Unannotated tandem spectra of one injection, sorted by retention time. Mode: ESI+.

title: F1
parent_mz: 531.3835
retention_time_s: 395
masses: [101.0614, 123.0850, 145.1059, 227.1324, 227.1568, 257.7345, 262.1848, 263.1660, 265.1760, 298.1635, 337.1895, 367.2049, 378.2312, 388.2426, 399.2795, 513.2501, 529.3513, 531.3857]
heights: [59, 51, 57, 59, 51, 55, 70, 51, 53, 59, 53, 55, 62, 59, 68, 57, 70, 999]

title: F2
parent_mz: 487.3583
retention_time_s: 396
masses: [95.0514, 99.0792, 111.0442, 137.0968, 211.1280, 221.1373, 261.1068, 279.7002, 323.2324, 363.7176, 384.6839, 395.2586, 439.3670, 455.2919, 479.7653, 485.1763, 485.3319, 487.3628]
heights: [43, 43, 41, 40, 43, 47, 40, 40, 52, 53, 41, 41, 49, 41, 43, 57, 72, 999]

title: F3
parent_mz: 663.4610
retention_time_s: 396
masses: [123.0806, 183.1452, 184.0708, 197.1145, 222.1394, 225.1215, 229.1542, 297.2564, 383.7236, 405.2187, 425.3341, 455.3415, 479.2333, 621.3674, 647.4617, 649.4343, 661.4269, 663.4666]
heights: [37, 34, 101, 34, 38, 36, 35, 42, 47, 35, 40, 40, 37, 38, 37, 36, 46, 999]

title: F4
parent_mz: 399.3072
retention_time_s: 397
masses: [79.0536, 95.0475, 113.1241, 127.0751, 159.0541, 249.1400, 251.0927, 293.2835, 307.2604, 319.2953, 335.2906, 345.2937, 367.1935, 381.2855, 386.3927, 392.2277, 397.3048, 399.3077]
heights: [88, 93, 90, 80, 85, 83, 72, 59, 111, 70, 77, 75, 65, 75, 80, 75, 75, 999]

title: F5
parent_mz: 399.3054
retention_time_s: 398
masses: [85.0671, 127.0670, 166.0896, 167.1101, 174.0938, 177.1196, 181.1025, 209.0869, 255.2338, 258.1917, 280.1464, 289.1574, 294.1774, 325.1432, 375.1889, 377.2438, 379.2967, 399.3089]
heights: [70, 97, 107, 83, 72, 86, 105, 59, 67, 62, 105, 102, 62, 75, 70, 94, 70, 999]

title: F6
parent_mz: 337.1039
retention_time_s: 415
masses: [99.0774, 107.0744, 120.0922, 139.1145, 181.0120, 193.1265, 194.1290, 225.0462, 275.2755, 278.2539, 286.9243, 291.1967, 291.2652, 292.1904, 321.2348, 321.9419, 335.1746, 337.1086]
heights: [184, 204, 210, 158, 158, 210, 151, 131, 158, 131, 151, 177, 177, 204, 210, 171, 158, 999]

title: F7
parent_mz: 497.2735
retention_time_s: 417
masses: [95.0513, 109.0990, 167.1616, 171.1216, 177.0572, 195.1230, 219.1426, 221.1400, 251.1272, 271.2256, 285.1888, 286.2694, 335.3012, 479.2416, 481.2578, 494.5547, 495.3218, 497.2708]
heights: [195, 255, 285, 218, 233, 203, 203, 233, 203, 466, 225, 203, 233, 218, 225, 218, 390, 999]

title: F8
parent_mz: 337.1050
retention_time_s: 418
masses: [98.9760, 113.0974, 147.1108, 165.0939, 171.9744, 193.1274, 194.1243, 195.1340, 201.1609, 205.1318, 211.0119, 217.1453, 223.2118, 239.1793, 276.8709, 291.1905, 318.1748, 337.1062]
heights: [189, 182, 175, 175, 236, 169, 236, 209, 175, 196, 196, 290, 196, 209, 223, 263, 230, 999]

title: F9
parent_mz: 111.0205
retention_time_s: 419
masses: [88.0201, 92.9449, 97.0284, 97.9466, 98.9603, 99.0118, 100.0091, 101.0114]
heights: [705, 881, 793, 411, 705, 940, 999, 705]

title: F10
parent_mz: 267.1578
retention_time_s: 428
masses: [95.0863, 98.9841, 149.0959, 165.1978, 189.0840, 205.1207, 207.2052, 249.1431, 267.1559]
heights: [145, 138, 157, 38, 170, 94, 157, 163, 999]

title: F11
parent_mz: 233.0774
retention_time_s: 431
masses: [167.9632, 233.0792]
heights: [242, 999]

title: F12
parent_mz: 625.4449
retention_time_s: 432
masses: [125.1013, 278.2029, 279.2036, 337.2546, 341.2499, 365.1349, 375.1924, 383.3000, 419.3345, 437.3433, 439.3182, 439.3644, 554.2773, 581.4153, 607.4327, 622.4262, 623.4003, 625.4454]
heights: [264, 207, 220, 308, 239, 214, 232, 245, 346, 289, 226, 226, 214, 270, 302, 258, 339, 999]

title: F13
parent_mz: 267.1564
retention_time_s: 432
masses: [123.0781, 139.9843, 207.2077, 226.1849, 234.8624, 249.0798, 251.2058, 265.1366, 267.1576]
heights: [244, 220, 165, 165, 252, 291, 181, 252, 999]

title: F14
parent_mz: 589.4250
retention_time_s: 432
masses: [97.1008, 133.0899, 173.1359, 181.1211, 209.1328, 231.0448, 254.0832, 261.0504, 279.2070, 289.1877, 293.1726, 317.1738, 377.2357, 429.3595, 443.2674, 507.3604, 587.3619, 589.4253]
heights: [131, 150, 160, 150, 127, 145, 183, 136, 122, 122, 127, 169, 136, 160, 220, 127, 202, 999]

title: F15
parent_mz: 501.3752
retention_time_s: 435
masses: [141.0542, 161.1584, 175.1152, 180.0726, 206.9447, 209.1194, 210.0878, 215.1754, 226.1198, 313.2008, 317.0719, 356.2031, 465.3503, 483.3669, 485.3172, 499.2531, 499.3702, 501.3793]
heights: [89, 85, 123, 139, 85, 104, 89, 116, 108, 96, 93, 89, 174, 89, 108, 96, 135, 999]

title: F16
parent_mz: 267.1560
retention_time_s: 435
masses: [267.1180, 267.1585, 267.2657]
heights: [188, 999, 94]

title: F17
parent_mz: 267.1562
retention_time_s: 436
masses: [93.0699, 207.1368, 249.2065, 267.1548]
heights: [154, 133, 161, 999]

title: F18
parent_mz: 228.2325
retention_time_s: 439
masses: [155.9770, 175.1488, 181.1183, 209.1211, 228.2318]
heights: [163, 141, 207, 178, 999]

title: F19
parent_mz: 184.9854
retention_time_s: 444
masses: [93.9557, 116.9571, 117.9585, 118.9360, 120.0964, 132.9662, 139.9847, 143.9544, 161.9669, 161.9936, 163.9614, 178.9918, 179.9798, 181.9668]
heights: [196, 196, 179, 239, 299, 273, 137, 171, 171, 120, 205, 154, 999, 256]

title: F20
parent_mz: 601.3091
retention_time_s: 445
masses: [121.1047, 125.0950, 179.0687, 203.1407, 259.0333, 315.0996, 316.0692, 316.0974, 337.2411, 397.1650, 443.1655, 472.1887, 547.7673, 563.3839, 583.4477, 598.6134, 599.3700, 601.3110]
heights: [89, 89, 146, 74, 92, 232, 89, 124, 74, 84, 89, 104, 89, 77, 84, 111, 87, 999]

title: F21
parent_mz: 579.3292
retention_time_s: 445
masses: [180.9905, 190.9879, 234.9997, 244.9845, 251.1309, 262.9962, 294.1185, 349.1906, 375.1238, 393.1596, 433.3315, 449.1914, 450.1917, 505.2443, 506.2592, 540.3723, 577.4011, 579.3357]
heights: [619, 278, 373, 365, 254, 999, 262, 262, 325, 262, 270, 484, 389, 278, 365, 254, 412, 848]

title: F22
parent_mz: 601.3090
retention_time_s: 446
masses: [83.0534, 133.1042, 215.0393, 215.0967, 255.1232, 259.0533, 315.0981, 369.1064, 443.1794, 471.1764, 499.2496, 501.2470, 527.2384, 528.2457, 545.2566, 546.2514, 599.4229, 601.3115]
heights: [37, 34, 33, 34, 34, 33, 216, 62, 48, 52, 66, 44, 64, 42, 71, 38, 47, 999]

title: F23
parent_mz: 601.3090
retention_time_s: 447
masses: [81.0384, 117.0949, 139.0367, 230.1653, 260.0418, 271.1768, 289.0970, 308.2195, 315.0947, 316.0965, 427.3574, 471.1763, 527.2429, 538.3923, 584.4508, 586.3299, 599.4088, 601.3118]
heights: [64, 85, 76, 68, 66, 66, 66, 66, 167, 89, 62, 180, 97, 83, 85, 68, 70, 999]

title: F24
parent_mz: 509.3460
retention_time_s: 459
masses: [89.0574, 115.0695, 121.0630, 133.0847, 177.1115, 227.1329, 254.2425, 263.1823, 276.1149, 283.1758, 344.3360, 408.2995, 410.2898, 491.3378, 493.4134, 494.4106, 507.3339, 509.3441]
heights: [207, 144, 158, 166, 140, 117, 126, 149, 140, 288, 234, 122, 135, 117, 248, 364, 149, 999]

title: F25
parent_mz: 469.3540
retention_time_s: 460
masses: [95.0844, 101.0594, 166.1284, 181.1269, 194.8396, 201.1613, 209.1131, 215.1373, 239.1428, 243.0638, 247.1669, 309.2237, 391.9637, 404.7059, 450.3847, 453.3607, 467.3411, 469.3492]
heights: [381, 418, 527, 509, 363, 654, 527, 599, 472, 363, 472, 527, 363, 363, 454, 472, 436, 999]

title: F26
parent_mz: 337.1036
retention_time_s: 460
masses: [159.1197, 267.1324, 319.2924, 321.3204, 322.3100, 325.1299, 335.1910, 335.2548, 337.1057]
heights: [214, 200, 164, 185, 121, 221, 128, 157, 999]

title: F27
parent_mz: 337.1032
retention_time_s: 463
masses: [75.0542, 143.0286, 175.1465, 195.1147, 241.2444, 265.2472, 283.0505, 301.2109, 310.8538, 319.1740, 337.1056]
heights: [39, 39, 169, 162, 91, 123, 182, 195, 110, 136, 999]

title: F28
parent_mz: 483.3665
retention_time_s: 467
masses: [97.0994, 125.0962, 171.1061, 172.1093, 189.1164, 190.1233, 207.0991, 227.1263, 231.1905, 236.0974, 240.8055, 284.0534, 301.1420, 400.0199, 439.3002, 480.5479, 481.5486, 483.3670]
heights: [119, 168, 87, 105, 293, 84, 133, 122, 101, 98, 119, 98, 84, 94, 108, 168, 126, 999]

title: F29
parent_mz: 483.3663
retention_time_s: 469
masses: [97.0637, 97.1049, 106.0771, 109.0990, 165.0852, 190.1013, 239.2351, 240.2403, 268.3049, 302.2870, 358.3557, 361.2909, 414.4306, 445.3650, 449.3539, 463.8044, 480.5461, 483.3671]
heights: [143, 98, 125, 98, 116, 143, 125, 125, 112, 161, 116, 120, 107, 129, 134, 129, 196, 999]

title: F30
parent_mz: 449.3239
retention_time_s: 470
masses: [183.1153, 188.1429, 203.0634, 207.1361, 235.0945, 262.1167, 276.2765, 294.2387, 344.1063, 356.3524, 391.3717, 404.7852, 411.3465, 414.3571, 433.3469, 447.2955, 449.3235]
heights: [213, 130, 222, 278, 222, 305, 176, 166, 185, 213, 157, 176, 166, 222, 185, 157, 999]

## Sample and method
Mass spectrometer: maXis
Study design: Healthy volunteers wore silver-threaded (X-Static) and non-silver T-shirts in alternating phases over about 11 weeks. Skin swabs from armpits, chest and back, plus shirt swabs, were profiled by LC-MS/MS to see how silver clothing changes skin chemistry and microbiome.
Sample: method: reverse phase C18, positive ESI, Maxis Impact II; run type: blank
Data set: Lululemon clothes study
